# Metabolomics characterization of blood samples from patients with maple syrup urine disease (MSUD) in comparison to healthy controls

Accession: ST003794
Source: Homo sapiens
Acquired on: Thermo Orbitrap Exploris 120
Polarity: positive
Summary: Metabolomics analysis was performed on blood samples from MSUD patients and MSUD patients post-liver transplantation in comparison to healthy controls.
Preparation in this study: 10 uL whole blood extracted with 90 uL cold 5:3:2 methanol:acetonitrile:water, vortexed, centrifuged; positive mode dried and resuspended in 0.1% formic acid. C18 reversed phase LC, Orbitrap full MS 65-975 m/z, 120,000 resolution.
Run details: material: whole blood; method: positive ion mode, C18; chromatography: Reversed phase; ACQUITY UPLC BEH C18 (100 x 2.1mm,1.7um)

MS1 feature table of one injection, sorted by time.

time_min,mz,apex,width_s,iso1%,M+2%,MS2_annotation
6.25,209.080,2.2e7,3,11,-,
6.26,102.128,2.4e8,5,-,-,
6.26,149.023,1.9e8,3,8,-,
6.26,279.159,9.9e7,3,18,-,C16H23O4+
6.26,301.140,9.3e7,3,16,-,
6.26,317.114,1.9e7,3,15,-,
6.27,200.201,4.3e7,3,13,-,
6.27,296.258,2.7e7,4,22,-,
6.28,278.247,2.0e7,4,-,-,
6.28,358.367,2.9e7,4,26,-,C22H48NO2+
6.29,121.122,3.0e7,9,-,-,
6.29,428.371,2.4e7,3,33,5,
6.29,425.213,2.0e7,3,20,-,
6.29,114.091,1.8e7,3,-,-,
6.32,494.323,2.7e7,5,28,-,
6.34,84.081,4.3e8,6,-,-,
6.34,114.091,1.9e7,3,-,-,
6.35,252.232,3.6e7,3,15,-,
6.35,303.177,3.2e7,21,-,-,C11H23N6O4+
6.35,520.339,3.0e7,5,28,5,LPC 18:2; C26H50NO7P [M+H]+
6.35,102.128,2.6e8,6,-,-,
6.37,84.081,3.4e8,2,-,-,
6.38,102.128,2.8e8,3,-,-,
6.38,278.247,1.1e8,4,20,-,C18H32NO+
6.38,88.112,8.7e7,28,-,-,
6.38,130.159,2.2e7,32,-,-,C8H20N+
6.38,261.221,1.8e7,4,20,-,C18H29O+
6.39,758.220,2.5e7,7,73,53,
6.40,228.232,1.1e8,3,14,-,C14H29NO [M+H]+
6.42,102.092,3.5e7,10,-,-,
6.42,254.247,3.8e8,3,18,1,C16H32NO+
6.43,480.307,2.7e7,4,24,-,LPE 18:1; C23H46NO7P [M+H]+
6.43,114.091,2.3e7,24,-,-,
6.44,81.070,1.9e7,2,-,-,
6.45,91.055,2.9e7,2,8,-,
6.45,95.086,3.6e7,2,8,-,C7H11+
6.45,128.107,1.6e7,5,-,-,C7H14NO+
6.46,280.263,3.3e9,4,20,-,C18H34NO+
6.46,263.236,5.9e8,4,20,2,C18H31O+
6.46,559.519,1.9e8,3,36,-,
6.46,245.226,1.4e8,4,17,2,C18H29+
6.46,198.185,3.7e7,5,12,-,C12H24NO+
6.46,184.169,3.2e7,4,-,-,C11H22NO+
6.46,109.101,2.7e7,4,12,-,C8H13+
6.46,170.154,2.3e7,5,13,-,C10H20NO+
6.46,81.070,2.3e7,3,8,-,
6.46,156.138,2.3e7,5,-,-,C9H18NO+
6.46,242.247,1.9e7,3,-,-,
6.46,210.185,1.8e7,4,15,-,C13H24NO+
6.46,224.200,1.7e7,4,24,-,C14H26NO+
6.46,105.070,1.6e7,5,-,-,C8H9+
6.46,118.065,1.6e7,12,-,-,C8H8N+
6.47,95.086,3.5e7,2,8,-,C7H11+
6.47,142.122,2.8e7,21,-,-,C8H16NO+
6.49,438.297,5.5e7,3,24,4,C21H44NO6P [M+H]+
6.49,496.339,5.2e7,4,29,-,LPC 16:0; C24H50NO7P [M+H]+
6.49,559.417,1.4e8,3,29,5,
6.49,441.317,1.2e8,3,20,-,
6.49,522.354,9.6e7,5,27,7,LPC 18:1; C26H52NO7P [M+H]+
6.49,309.203,5.3e7,3,20,-,
6.49,177.088,4.4e7,3,7,-,
6.49,268.263,3.3e7,3,17,-,C17H34NO+
6.49,499.359,3.2e7,3,30,-,
6.49,501.375,2.7e7,3,32,-,
6.49,367.244,2.7e7,3,15,-,
6.49,544.336,1.9e7,5,36,-,LPC 18:1; C26H52NO7P [M+Na]+
6.50,84.081,3.6e8,3,6,-,
6.50,116.143,3.2e7,27,-,-,
6.50,464.312,1.6e7,3,-,-,C23H47NO6P+
6.52,535.518,2.3e7,2,-,-,
6.52,121.122,2.2e7,4,-,-,
6.52,256.263,1.6e9,2,18,1,
6.52,561.534,3.6e7,7,34,-,
6.53,537.534,5.7e7,3,36,9,C34H69N2O2+
6.54,730.537,3.2e7,7,46,17,PC 32:2; C40H76NO8P [M+H]+
6.55,282.279,6.3e9,6,20,2,
6.55,563.550,4.5e8,4,39,8,
6.55,265.252,2.3e8,5,19,2,C18H33O+
6.55,247.241,9.2e7,6,21,-,C18H31+
6.55,226.216,2.8e7,6,-,-,C14H28NO+
6.55,240.232,2.1e7,6,18,-,
6.56,212.200,2.6e7,6,-,-,C13H26NO+
6.57,116.143,2.8e7,4,-,-,
6.59,88.112,7.9e7,2,-,-,
6.63,103.131,2.1e7,27,-,-,
6.64,130.159,2.6e7,3,-,-,C8H20N+
6.65,84.081,3.0e8,8,-,-,
6.66,413.265,3.0e8,3,26,4,
6.66,149.023,1.5e8,3,7,-,
6.66,391.283,1.4e8,3,27,-,
6.66,429.239,6.1e7,3,28,6,
6.66,209.080,1.6e7,3,15,-,
6.67,284.294,5.6e8,3,19,2,
6.68,88.112,1.1e8,51,-,-,
6.68,293.283,4.2e7,4,21,-,
6.68,591.581,3.6e7,4,45,-,
6.68,472.347,2.7e7,45,26,-,C22H50NO9+
6.68,619.612,2.4e7,3,44,9,
6.69,310.310,1.1e9,4,21,2,
6.69,102.128,3.4e8,9,-,-,
6.69,393.297,5.3e7,3,21,-,
6.73,102.092,2.7e7,6,-,-,
6.75,84.081,2.4e8,2,-,-,
6.77,112.896,1.7e7,9,-,-,
6.77,102.092,2.5e7,5,7,-,
6.82,239.224,1.6e7,45,-,-,
6.83,84.081,2.8e8,15,-,-,
6.83,338.341,1.4e8,3,23,3,C22H44NO+
6.83,112.896,2.0e7,4,-,-,
6.84,312.325,4.0e7,3,22,-,
6.84,96.922,1.8e7,2,-,-,
6.88,102.128,3.4e8,14,-,-,
6.88,130.159,3.2e7,15,-,-,C8H20N+
6.88,112.896,2.2e7,10,-,-,
6.91,116.143,4.7e7,6,-,-,
6.92,139.112,5.0e7,3,10,-,C9H15O+
6.92,121.101,2.4e7,4,12,-,C9H13+
6.92,185.117,2.0e7,4,13,-,
6.92,315.252,1.9e7,4,18,-,C18H35O4+
6.93,449.359,1.3e9,4,29,5,
6.93,465.333,4.3e8,4,29,6,
6.93,427.377,3.7e8,3,28,5,C26H51O4+
6.93,444.404,1.6e8,3,28,4,C26H54NO4+
6.93,245.174,1.9e7,4,14,-,C13H25O4+
6.93,875.729,1.8e7,3,58,19,C52H100NaO8+
6.93,514.482,1.6e7,4,32,-,
6.95,758.568,1.9e7,8,53,15,PC 34:2; C42H80NO8P [M+H]+
6.96,102.128,3.2e8,4,-,-,
6.99,493.276,1.6e7,57,-,-,
7.01,84.081,2.2e8,4,-,-,
7.01,102.092,2.7e7,4,-,-,
7.01,535.344,2.5e7,52,28,-,
7.08,102.128,3.6e8,6,-,-,
7.13,84.081,1.9e8,4,-,-,
7.14,96.922,1.8e7,2,-,-,
7.15,116.143,4.7e7,9,-,-,
7.15,112.896,2.1e7,6,-,-,
7.16,96.922,1.7e7,4,-,-,
7.20,102.128,3.7e8,6,7,-,
7.20,414.305,3.8e7,45,21,4,
7.20,435.234,2.9e7,52,22,-,
7.20,377.193,2.0e7,49,-,-,
7.22,142.123,1.9e7,47,-,-,C8H16NO+
7.23,116.143,4.9e7,2,-,-,
7.23,96.922,2.0e7,2,-,-,
7.23,102.092,2.3e7,10,-,-,
7.27,96.922,1.9e7,5,-,-,
7.28,116.143,4.6e7,12,-,-,
7.28,130.159,3.4e7,32,-,-,C8H20N+
7.30,832.239,3.0e7,7,80,68,
7.34,419.261,1.8e8,48,20,3,
7.34,361.219,1.7e8,46,18,2,
7.34,478.306,2.0e7,47,-,-,
7.34,303.177,6.0e7,45,-,-,
7.34,96.922,2.1e7,2,-,-,
7.36,477.302,8.0e7,51,-,-,
7.38,245.135,2.1e7,45,-,-,
7.39,84.081,2.2e8,8,6,-,
7.41,96.922,2.3e7,7,-,-,
7.41,103.131,1.7e7,6,-,-,
7.43,112.896,3.9e7,13,-,-,
7.45,94.045,4.4e7,1,-,-,
7.45,102.092,2.5e7,10,-,-,
7.46,102.128,1.7e8,8,-,-,
7.46,121.122,2.5e7,10,8,-,
7.47,84.081,3.9e8,8,6,-,
7.48,141.006,6.2e7,2,-,-,
7.48,73.532,6.0e7,2,-,-,
7.48,80.050,2.5e7,7,-,-,
7.49,82.538,1.8e8,2,-,-,
7.51,94.045,5.4e8,3,-,-,
7.52,151.035,4.7e8,3,-,-,
7.52,73.532,9.6e7,1,-,-,
7.52,381.251,4.4e7,6,36,47,
7.52,400.282,2.6e7,6,32,-,
7.52,209.052,1.8e7,7,9,12,
7.53,228.082,2.6e7,7,14,-,
7.54,187.056,3.8e7,7,12,-,
7.54,74.033,2.0e7,4,-,-,
7.55,110.009,7.8e7,4,-,-,
7.55,168.025,7.5e7,7,-,-,
7.55,138.027,3.2e7,5,-,-,
7.55,338.209,1.7e7,6,-,-,
7.55,222.092,6.2e7,6,-,-,
7.55,266.986,3.6e7,6,-,-,
7.55,294.986,1.8e7,5,32,-,
7.55,284.020,1.6e7,6,-,-,
7.56,117.991,1.9e7,6,13,44,
7.57,82.538,4.6e8,5,-,-,
7.57,201.064,2.9e8,7,10,49,
7.57,141.006,2.5e8,7,4,52,
7.57,73.532,1.6e8,5,-,-,
7.57,182.033,1.6e8,7,12,48,
7.57,244.957,1.2e8,6,26,88,
7.57,162.034,7.2e7,7,6,10,
7.57,267.983,4.9e7,6,-,-,
7.57,178.048,4.6e7,7,12,43,
7.57,255.957,2.9e7,5,25,40,
7.57,296.983,2.0e7,5,29,56,
7.57,236.926,2.0e7,5,22,42,
7.57,421.962,1.9e7,5,34,38,
7.57,253.960,1.9e7,5,26,-,
7.57,179.068,1.8e7,6,-,-,
7.57,314.017,1.8e7,5,28,-,
7.58,263.988,1.7e8,6,27,93,
7.58,160.037,1.7e8,7,-,-,
7.58,220.095,1.2e8,7,-,-,
7.58,283.019,6.1e7,6,-,-,
7.58,285.016,5.5e7,6,24,36,
7.58,159.017,4.4e7,6,14,46,
7.58,248.952,3.6e7,6,18,13,
7.58,142.007,3.3e7,7,7,13,
7.58,99.980,2.6e7,7,-,-,
7.58,419.965,2.1e7,6,-,-,
7.58,316.014,2.1e7,6,33,53,
7.58,161.038,2.0e7,7,-,-,
7.59,94.045,1.0e9,5,-,-,
7.59,151.035,9.0e8,4,-,-,
7.59,82.538,5.9e8,2,-,-,
7.59,124.041,4.5e7,5,-,-,
7.59,193.654,2.7e7,14,35,-,
7.60,274.017,1.7e8,6,29,58,
7.60,254.986,1.2e8,6,26,56,
7.60,278.012,1.8e7,4,12,-,
7.60,258.981,1.6e7,3,-,-,
7.61,73.532,2.8e8,2,-,-,
7.61,183.098,1.1e8,12,12,16,
7.61,83.038,1.0e8,7,-,-,
7.61,94.547,9.0e7,8,-,-,
7.61,211.092,7.3e7,13,15,15,
7.61,202.128,6.6e7,11,-,-,
7.61,293.048,5.7e7,4,31,56,
7.61,164.067,3.7e7,12,6,20,
7.61,74.034,2.0e7,9,-,-,
7.61,184.118,1.7e7,7,-,-,
7.62,94.045,1.3e9,4,1,-,
7.62,95.044,2.1e8,10,-,-,
7.62,152.036,1.4e8,9,-,-,
7.62,94.546,1.4e8,8,-,-,
7.62,74.531,4.4e7,10,-,-,
7.62,91.543,3.9e7,5,-,-,
7.62,129.040,3.7e7,8,-,-,
7.62,165.087,2.6e7,9,11,15,
7.62,159.086,2.6e7,8,11,16,
7.62,192.061,2.6e7,13,-,-,
7.62,200.113,2.0e7,8,-,-,
7.62,95.546,1.9e7,9,-,-,
7.62,94.544,1.9e7,7,-,-,
7.62,151.035,1.2e9,7,4,15,
7.62,170.066,9.4e8,9,2,15,
7.62,110.009,1.9e8,9,14,15,
7.62,189.097,1.2e8,8,5,14,
7.62,171.066,1.0e8,8,12,-,
7.62,82.014,8.7e7,5,-,-,
7.62,138.027,5.6e7,8,13,15,
7.63,284.046,4.6e8,4,28,26,
7.63,303.077,1.6e8,4,29,25,
7.63,223.989,7.7e7,4,23,26,
7.63,241.999,7.5e7,5,28,28,
7.63,188.077,4.1e7,9,-,-,
7.63,169.046,4.1e7,8,13,15,
7.63,157.058,4.0e7,8,-,-,
7.63,74.033,3.8e7,10,-,-,
7.63,139.527,2.1e7,5,-,-,
7.64,123.040,3.7e8,11,13,16,
7.64,265.015,3.0e8,5,26,28,
7.64,142.071,2.6e8,8,4,14,
7.64,83.537,1.0e8,2,-,-,
7.64,140.055,7.9e7,8,-,-,
7.64,230.123,4.4e7,13,-,-,
7.64,261.030,3.7e7,5,28,26,
7.64,243.019,3.1e7,4,27,29,
7.64,143.072,3.0e7,9,14,9,
7.64,161.102,2.5e7,9,-,-,
7.64,141.051,2.4e7,11,-,-,
7.65,103.561,1.7e8,12,2,-,
7.65,82.014,1.0e8,5,3,14,
7.65,128.019,8.9e7,5,-,-,
7.65,91.543,3.5e7,6,-,-,
7.65,160.082,3.1e7,11,-,-,
7.65,103.051,2.7e7,5,-,-,
7.65,104.560,2.5e7,12,-,-,
7.65,82.538,8.2e8,6,1,-,
7.65,83.536,1.3e8,9,-,-,
7.65,100.025,3.0e7,11,-,-,
7.66,104.061,1.9e7,5,-,-,
7.68,111.020,1.8e7,4,-,-,
7.68,125.986,1.7e7,11,-,-,
7.68,167.013,2.0e7,10,-,-,
7.69,94.045,1.1e9,6,-,-,
7.71,82.538,4.5e8,4,-,-,
7.71,73.532,1.5e8,3,-,-,
7.73,128.019,6.7e7,2,-,-,
7.74,82.538,3.2e8,2,-,-,
7.75,142.071,9.3e7,7,-,-,
7.75,84.081,2.6e8,3,7,-,
7.79,128.019,5.8e7,6,-,-,
7.79,94.045,4.3e8,8,-,-,
7.81,84.081,2.8e8,6,-,-,
7.83,82.538,2.3e8,7,1,-,
7.86,73.532,6.0e7,4,-,-,
7.89,84.081,2.2e8,2,-,-,
7.89,82.538,1.5e8,2,-,-,
